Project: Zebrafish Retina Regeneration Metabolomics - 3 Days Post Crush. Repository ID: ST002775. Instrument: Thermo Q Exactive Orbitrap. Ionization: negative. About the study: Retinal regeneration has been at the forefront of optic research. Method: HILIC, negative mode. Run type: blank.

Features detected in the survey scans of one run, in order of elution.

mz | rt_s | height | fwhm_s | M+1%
87.019 | 211 | 2.8e4 | 9 | -
350.761 | 212 | 3.2e4 | 22 | -
99.044 | 212 | 2.8e4 | 6 | -
179.902 | 212 | 2.7e4 | 13 | -
69.008 | 213 | 3.7e4 | 9 | -
251.149 | 213 | 3.1e4 | 8 | -
215.093 | 214 | 3.8e4 | 10 | -
341.797 | 214 | 3.8e4 | 14 | -
530.468 | 214 | 3.1e4 | 7 | -
180.956 | 215 | 1.0e5 | 85 | -
257.975 | 215 | 4.2e4 | 28 | -
112.922 | 216 | 5.0e4 | 80 | -
290.805 | 216 | 4.4e4 | 69 | -
247.797 | 216 | 3.8e4 | 24 | -
264.161 | 216 | 3.7e4 | 65 | -
337.797 | 217 | 1.3e5 | 98 | -
191.857 | 217 | 5.6e4 | 55 | -
236.905 | 217 | 2.9e4 | 13 | -
171.830 | 218 | 7.4e4 | 64 | -
158.942 | 218 | 7.1e4 | 7 | -
136.966 | 218 | 4.0e4 | 72 | -
236.106 | 218 | 3.3e4 | 5 | -
182.955 | 219 | 5.4e4 | 47 | -
115.006 | 219 | 4.3e4 | 6 | -
116.021 | 219 | 2.6e4 | 8 | -
339.797 | 220 | 8.6e4 | 89 | -
180.842 | 220 | 5.9e4 | 20 | -
194.111 | 220 | 3.5e4 | 6 | -
172.832 | 220 | 3.4e4 | 17 | -
221.155 | 220 | 3.0e4 | 6 | -
157.061 | 220 | 2.7e4 | 10 | -
340.797 | 222 | 1.8e5 | 89 | -
155.874 | 222 | 9.9e4 | 70 | -
173.829 | 222 | 5.5e4 | 69 | -
370.924 | 222 | 4.3e4 | 15 | -
135.056 | 222 | 3.2e4 | 10 | -
74.032 | 222 | 3.1e4 | 14 | -
221.082 | 222 | 2.9e4 | 6 | -
178.844 | 223 | 7.6e4 | 21 | -
292.837 | 223 | 6.4e4 | 37 | -
